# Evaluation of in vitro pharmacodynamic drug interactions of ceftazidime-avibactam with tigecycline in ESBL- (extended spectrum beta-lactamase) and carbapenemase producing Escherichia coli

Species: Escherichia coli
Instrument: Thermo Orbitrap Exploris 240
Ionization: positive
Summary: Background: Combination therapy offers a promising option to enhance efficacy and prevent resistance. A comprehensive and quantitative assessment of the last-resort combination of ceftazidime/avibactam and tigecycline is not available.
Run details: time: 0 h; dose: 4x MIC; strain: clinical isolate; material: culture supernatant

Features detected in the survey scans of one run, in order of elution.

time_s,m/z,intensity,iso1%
705,376.171,1.1e6,18
705,317.145,1.1e6,14
705,226.082,9.1e5,-
705,189.087,7.9e5,-
705,382.172,6.3e5,17
706,74.023,5.9e6,3
706,373.171,8.7e5,18
707,319.993,1.0e6,-
707,346.221,6.9e5,-
708,135.048,4.1e6,-
708,70.029,1.8e6,-
708,320.143,1.3e6,-
708,453.031,1.3e6,18
708,331.234,1.2e6,21
708,427.182,1.2e6,23
708,138.058,6.7e5,-
709,416.159,2.8e6,13
709,217.082,8.5e5,-
709,156.072,7.5e5,-
709,471.292,7.4e5,26
709,329.156,7.0e5,-
709,544.319,5.8e5,-
710,156.072,9.7e5,-
711,306.159,6.9e6,11
711,118.086,3.8e6,-
711,166.086,4.8e6,-
711,156.080,1.7e6,-
711,460.251,5.8e5,31
712,416.166,5.7e5,-
713,375.234,1.0e6,20
713,203.139,9.6e5,-
713,526.297,7.7e5,36
713,156.070,6.1e5,-
714,411.216,4.1e6,-
714,111.074,9.2e5,-
714,74.023,8.2e5,-
714,156.103,5.8e5,-
715,361.244,1.1e6,-
715,274.195,1.1e6,-
715,156.082,8.5e5,-
715,448.182,7.4e5,-
716,205.082,4.5e6,7
716,294.167,4.3e6,14
716,72.081,2.6e6,-
716,163.071,2.2e6,-
716,70.064,9.3e5,-
716,187.071,7.5e5,-
716,452.202,6.5e5,36
716,280.149,6.3e5,-
717,275.184,2.8e6,12
717,60.044,7.8e5,-
718,157.074,2.3e6,-
718,411.718,1.6e6,31
718,254.127,1.1e6,-
718,821.424,8.1e5,-
718,115.088,6.0e5,-
719,166.086,6.0e6,-
719,235.119,4.1e6,13
719,175.144,2.9e6,10
719,156.073,1.9e6,-
720,414.271,9.7e5,19
721,469.276,1.1e6,28
721,498.303,7.2e5,-
722,189.160,6.8e6,9
722,228.170,6.5e5,-
723,491.355,4.3e6,25
723,84.080,1.2e6,-
723,491.198,7.1e5,-
724,375.223,7.0e6,16
724,362.155,4.7e6,17
724,247.178,3.7e6,9
724,129.102,1.8e6,-
724,643.340,1.7e6,29
724,84.079,9.3e5,-
724,479.224,7.7e5,-
724,61.546,7.2e5,-
724,246.187,2.3e6,-
724,84.081,1.4e6,-
724,331.208,1.3e6,-
725,299.100,6.0e6,11
725,423.223,1.2e6,25
726,166.086,5.2e6,-
726,86.096,5.1e6,-
726,150.058,3.6e6,-
727,259.092,1.8e6,12
727,187.071,8.4e5,-
728,226.082,4.8e6,8
728,341.218,1.8e6,19
728,446.260,1.1e6,-
728,182.092,8.7e5,-
729,166.086,5.4e6,-
729,90.055,3.6e6,-
729,72.081,3.2e6,-
730,118.086,4.5e6,-
730,136.589,1.0e6,-
731,303.202,5.4e6,14
731,316.186,6.5e5,20
731,267.109,6.2e5,-
732,213.134,1.4e6,17
732,558.251,1.0e6,22
732,528.288,6.8e5,-
732,407.697,6.7e5,-
732,191.066,6.2e5,-
732,586.318,6.0e5,31
734,317.218,4.3e6,19
734,497.259,1.1e6,43
734,449.187,1.0e6,17
734,424.182,9.0e5,23
735,436.208,2.8e6,40
735,373.171,1.3e6,-
735,328.185,1.1e6,26
735,333.192,6.5e5,-
736,166.086,5.2e6,-
736,274.248,8.6e5,-
736,60.044,6.7e5,-
737,217.082,2.0e6,-
737,257.074,6.3e5,-
738,400.230,3.6e6,16
738,72.079,1.5e6,-
738,74.060,1.3e6,-
738,68.547,9.5e5,-
738,234.108,7.9e5,-
738,361.219,6.5e5,-
739,166.086,5.6e6,-
739,547.366,3.9e6,24
740,274.177,2.9e6,-
740,274.200,1.0e6,-
740,274.127,7.6e5,-
740,274.169,6.5e5,-
740,274.206,5.8e5,-
741,86.096,4.9e6,-
741,695.340,2.4e6,62
741,561.780,8.7e5,-
741,340.099,5.9e5,-
742,322.187,6.2e6,15
742,407.228,4.6e6,23
742,193.082,3.5e6,6
742,404.202,1.2e6,22
742,170.092,7.5e5,-
743,150.058,3.1e6,-
744,365.185,1.1e6,16
744,421.186,9.7e5,19
745,343.208,7.6e5,-
745,332.145,5.8e5,-
746,267.134,5.3e6,14
746,525.769,7.9e5,51
746,767.403,7.7e5,45
746,388.230,6.2e5,-
747,460.312,3.9e6,22
747,176.055,2.5e6,8
747,241.082,1.6e6,11
747,299.084,9.0e5,-
747,102.055,8.9e5,-
747,542.256,8.7e5,-
747,429.245,7.2e5,17
747,389.214,6.3e5,-
747,384.206,6.0e5,42
748,362.155,4.1e6,16
748,90.055,3.8e6,-
748,136.589,3.0e6,-
748,226.155,7.6e5,14
748,150.058,3.3e6,-
748,497.259,1.7e6,53
748,88.039,1.0e6,-
748,161.128,8.7e5,-
748,267.158,7.9e5,-
748,339.179,6.1e5,-
749,272.160,8.5e5,-
749,431.188,7.9e5,-
749,556.319,7.2e5,28
749,415.219,6.5e5,-
749,70.064,6.3e5,-
749,432.172,5.9e5,-
749,449.187,5.8e5,-
750,278.663,2.3e6,33
750,227.114,2.0e6,10
750,137.091,1.8e6,-
750,133.584,8.7e5,-
750,195.123,6.3e5,-
751,294.181,3.5e6,15
751,175.119,3.5e6,7
751,378.150,2.3e6,16
751,273.168,1.9e6,9
752,191.066,1.6e6,8
752,490.250,6.3e5,-
752,355.124,6.2e5,-
753,72.081,3.2e6,-
753,382.172,6.5e5,25
754,166.086,5.6e6,-
754,118.086,4.0e6,-
754,90.055,3.5e6,6
754,106.050,1.9e6,-
755,217.082,6.4e6,7
755,235.092,3.2e6,9
755,228.170,3.0e6,12
755,247.178,2.2e6,-
755,517.772,1.8e6,51
755,562.277,1.1e6,57
755,72.079,1.1e6,-
755,348.140,1.1e6,12
